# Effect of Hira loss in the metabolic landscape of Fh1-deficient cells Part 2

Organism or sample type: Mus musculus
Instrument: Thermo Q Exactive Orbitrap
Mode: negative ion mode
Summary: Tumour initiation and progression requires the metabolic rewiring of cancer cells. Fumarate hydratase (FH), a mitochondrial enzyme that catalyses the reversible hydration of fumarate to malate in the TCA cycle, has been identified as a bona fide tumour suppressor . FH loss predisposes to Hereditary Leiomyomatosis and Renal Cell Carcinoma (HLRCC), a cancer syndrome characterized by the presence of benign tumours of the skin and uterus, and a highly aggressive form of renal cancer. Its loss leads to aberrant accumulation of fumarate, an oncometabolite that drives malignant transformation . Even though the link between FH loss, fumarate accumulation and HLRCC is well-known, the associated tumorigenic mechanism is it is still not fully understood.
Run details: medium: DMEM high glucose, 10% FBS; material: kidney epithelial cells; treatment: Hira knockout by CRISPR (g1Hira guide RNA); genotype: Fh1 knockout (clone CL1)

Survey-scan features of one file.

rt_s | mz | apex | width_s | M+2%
745 | 143.071 | 2.9e5 | 337 | -
745 | 534.804 | 1.9e5 | 13 | -
745 | 159.066 | 1.6e5 | 8 | -
746 | 87.009 | 9.3e5 | 20 | -
746 | 129.039 | 1.8e5 | 158 | -
747 | 261.038 | 2.5e5 | 11 | -
747 | 145.051 | 2.1e5 | 62 | -
747 | 804.790 | 1.6e5 | 15 | -
747 | 445.053 | 1.4e5 | 8 | -
748 | 115.016 | 5.5e5 | 9 | -
748 | 608.837 | 3.7e5 | 23 | -
748 | 115.037 | 3.4e5 | 10 | -
748 | 624.802 | 1.6e5 | 10 | -
748 | 152.535 | 1.4e5 | 9 | -
750 | 114.969 | 2.2e5 | 10 | -
750 | 323.029 | 1.3e5 | 11 | -
750 | 281.249 | 1.1e5 | 11 | -
750 | 173.082 | 9.3e4 | 9 | -
751 | 610.800 | 9.3e5 | 31 | -
751 | 125.097 | 1.7e5 | 327 | -
751 | 359.015 | 1.4e5 | 9 | -
751 | 155.108 | 1.3e5 | 321 | -
751 | 93.019 | 9.7e4 | 8 | -
752 | 510.860 | 7.6e5 | 21 | -
752 | 88.040 | 5.3e5 | 29 | -
752 | 504.012 | 2.9e5 | 29 | -
752 | 706.814 | 2.2e5 | 15 | -
752 | 601.988 | 2.1e5 | 16 | -
752 | 112.986 | 1.4e5 | 28 | -
752 | 532.842 | 1.3e5 | 15 | -
752 | 211.134 | 1.2e5 | 88 | -
752 | 155.071 | 1.1e5 | 33 | -
752 | 124.040 | 1.1e5 | 320 | -
752 | 177.092 | 1.0e5 | 316 | -
753 | 287.995 | 1.6e5 | 9 | -
753 | 133.087 | 1.5e5 | 320 | -
753 | 130.095 | 1.5e5 | 30 | -
753 | 574.936 | 1.4e5 | 4 | -
753 | 214.071 | 1.3e5 | 139 | -
753 | 600.007 | 1.1e5 | 33 | -
753 | 697.985 | 1.1e5 | 13 | -
753 | 264.161 | 1.0e5 | 16 | -
753 | 478.922 | 9.6e4 | 16 | -
755 | 189.052 | 1.2e6 | 10 | -
755 | 150.980 | 2.3e5 | 13 | -
755 | 552.954 | 1.5e5 | 13 | -
755 | 630.819 | 1.2e5 | 13 | -
755 | 728.795 | 1.1e5 | 9 | -
755 | 168.050 | 1.0e5 | 13 | -
755 | 104.035 | 1.0e5 | 8 | -
756 | 364.945 | 6.7e5 | 11 | -
756 | 454.977 | 4.3e5 | 20 | -
756 | 145.062 | 3.2e5 | 5 | -
756 | 98.967 | 3.0e5 | 8 | -
756 | 611.146 | 1.7e5 | 9 | -
756 | 146.046 | 1.5e5 | 5 | -
756 | 322.985 | 1.5e5 | 6 | -
756 | 166.975 | 1.1e5 | 8 | -
756 | 182.059 | 9.9e4 | 6 | -
756 | 244.059 | 9.7e4 | 15 | -
757 | 268.916 | 1.5e5 | 9 | -
757 | 429.021 | 1.3e5 | 11 | -
758 | 535.038 | 7.4e5 | 10 | -
760 | 241.012 | 6.3e5 | 9 | -
760 | 387.010 | 3.6e5 | 14 | -
760 | 96.966 | 2.9e5 | 11 | -
760 | 248.973 | 1.5e5 | 130 | -
760 | 484.988 | 1.1e5 | 9 | -
760 | 284.268 | 1.1e5 | 49 | -
760 | 876.978 | 1.0e5 | 10 | -
760 | 436.966 | 9.4e4 | 6 | -
761 | 289.033 | 8.7e5 | 13 | -
762 | 681.024 | 4.3e5 | 11 | -
762 | 80.965 | 3.2e5 | 31 | -
762 | 187.098 | 9.2e4 | 9 | -
764 | 271.105 | 9.4e5 | 8 | -
764 | 485.070 | 8.5e5 | 10 | -
764 | 583.047 | 7.1e5 | 10 | -
764 | 87.009 | 5.1e5 | 8 | -
764 | 115.040 | 4.9e5 | 77 | -
764 | 677.216 | 3.5e5 | 6 | -
764 | 98.967 | 3.2e5 | 8 | -
764 | 579.238 | 2.8e5 | 6 | -
764 | 779.002 | 2.5e5 | 10 | -
764 | 144.054 | 2.3e5 | 6 | -
764 | 775.193 | 1.9e5 | 6 | -
764 | 605.029 | 1.7e5 | 11 | -
764 | 311.098 | 1.4e5 | 9 | -
764 | 873.170 | 1.4e5 | 5 | -
764 | 205.160 | 1.3e5 | 316 | -
765 | 663.025 | 7.0e5 | 10 | 8
765 | 129.056 | 4.4e5 | 306 | -
765 | 165.019 | 4.0e5 | 312 | -
765 | 855.173 | 3.2e5 | 7 | -
765 | 761.003 | 3.2e5 | 11 | -
765 | 507.052 | 1.8e5 | 10 | -
765 | 103.040 | 1.4e5 | 315 | -
765 | 703.006 | 1.3e5 | 10 | -
765 | 800.983 | 1.3e5 | 10 | -
765 | 123.902 | 1.2e5 | 69 | -
765 | 114.056 | 1.2e5 | 242 | -
765 | 141.265 | 1.1e5 | 7 | -
765 | 409.075 | 1.0e5 | 9 | -
766 | 685.008 | 2.8e5 | 11 | -
766 | 587.031 | 1.5e5 | 10 | -
766 | 113.061 | 1.3e5 | 320 | -
766 | 122.033 | 1.1e5 | 303 | -
767 | 117.019 | 9.6e5 | 11 | -
767 | 88.040 | 4.7e5 | 116 | -
767 | 480.982 | 4.2e5 | 20 | -
767 | 103.999 | 3.7e5 | 188 | -
767 | 782.985 | 2.4e5 | 13 | -
769 | 98.967 | 3.2e5 | 6 | -
769 | 88.004 | 2.1e5 | 314 | -
769 | 164.072 | 1.8e5 | 150 | -
770 | 138.020 | 8.1e5 | 11 | -
770 | 184.002 | 6.4e5 | 10 | -
770 | 281.979 | 1.9e5 | 10 | -
770 | 608.837 | 1.7e5 | 6 | -
770 | 586.855 | 1.3e5 | 8 | -
770 | 149.097 | 1.1e5 | 312 | -
771 | 135.082 | 1.2e5 | 309 | -
771 | 732.049 | 1.2e5 | 8 | -
772 | 132.030 | 6.0e5 | 8 | -
772 | 273.013 | 1.7e5 | 9 | -
772 | 460.028 | 1.0e5 | 8 | -
774 | 170.997 | 1.1e6 | 51 | -
774 | 175.036 | 1.0e6 | 9 | -
774 | 362.051 | 5.0e5 | 13 | -
774 | 425.081 | 4.1e5 | 8 | -
774 | 417.022 | 1.9e5 | 10 | -
774 | 273.004 | 1.5e5 | 10 | -
774 | 598.949 | 1.0e5 | 11 | -
775 | 500.973 | 8.9e5 | 11 | -
775 | 701.943 | 6.1e5 | 19 | -
775 | 319.044 | 3.7e5 | 9 | -
775 | 821.899 | 2.0e5 | 9 | -
775 | 94.038 | 1.6e5 | 321 | -
775 | 99.045 | 1.6e5 | 316 | -
775 | 799.921 | 1.2e5 | 8 | -
775 | 113.036 | 1.1e5 | 311 | -
775 | 264.474 | 1.1e5 | 10 | -
775 | 587.979 | 9.7e4 | 10 | -
776 | 263.475 | 9.3e5 | 16 | -
776 | 84.009 | 7.8e5 | 99 | -
776 | 252.491 | 1.5e5 | 12 | -
776 | 145.123 | 1.2e5 | 256 | -
776 | 626.936 | 1.1e5 | 19 | -
776 | 126.500 | 9.8e4 | 12 | -
777 | 272.000 | 9.6e5 | 10 | -
777 | 98.967 | 3.0e5 | 7 | -
777 | 369.977 | 2.6e5 | 9 | -
777 | 158.926 | 2.5e5 | 21 | -
777 | 545.969 | 1.9e5 | 15 | -
777 | 516.973 | 1.9e5 | 9 | -
777 | 102.020 | 1.1e5 | 318 | -
777 | 139.007 | 1.0e5 | 41 | -
777 | 724.918 | 1.0e5 | 9 | -
780 | 519.052 | 1.1e6 | 7 | -
780 | 454.977 | 9.1e5 | 10 | 5
780 | 288.132 | 8.5e5 | 9 | -
780 | 138.020 | 8.5e5 | 15 | -
780 | 356.990 | 6.4e5 | 9 | -
780 | 766.019 | 5.6e5 | 10 | -
780 | 85.030 | 4.4e5 | 7 | -
780 | 358.948 | 1.7e5 | 9 | -
780 | 476.959 | 1.4e5 | 12 | -
780 | 386.109 | 1.1e5 | 9 | -
780 | 199.001 | 1.0e5 | 9 | -
780 | 863.997 | 9.7e4 | 9 | -
781 | 373.100 | 1.2e6 | 9 | -
781 | 440.133 | 3.2e5 | 10 | -
781 | 574.936 | 1.6e5 | 9 | -
781 | 178.051 | 1.6e5 | 341 | -
781 | 552.954 | 1.3e5 | 9 | -
781 | 119.035 | 1.3e5 | 29 | -
781 | 617.030 | 1.1e5 | 6 | -
781 | 885.974 | 9.4e4 | 7 | -
782 | 216.981 | 6.7e5 | 12 | -
782 | 742.070 | 5.5e5 | 11 | -
782 | 219.563 | 3.0e5 | 10 | -
782 | 471.078 | 2.2e5 | 10 | -
782 | 149.009 | 1.7e5 | 14 | -
782 | 118.999 | 1.2e5 | 9 | -
782 | 378.982 | 1.1e5 | 9 | -
782 | 136.965 | 9.7e4 | 9 | -
784 | 445.016 | 2.6e5 | 6 | -
784 | 309.507 | 1.9e5 | 10 | -
784 | 840.046 | 1.0e5 | 12 | -
785 | 101.024 | 4.6e5 | 62 | -
786 | 150.971 | 1.9e5 | 10 | -
787 | 625.948 | 5.2e5 | 29 | -
787 | 723.921 | 4.1e5 | 28 | -
787 | 303.084 | 2.9e5 | 9 | -
787 | 414.846 | 1.7e5 | 13 | -
787 | 205.035 | 1.6e5 | 9 | -
789 | 349.055 | 2.2e5 | 18 | -
790 | 510.861 | 1.9e5 | 16 | -
790 | 406.035 | 1.1e5 | 26 | -
791 | 117.019 | 7.8e5 | 10 | -
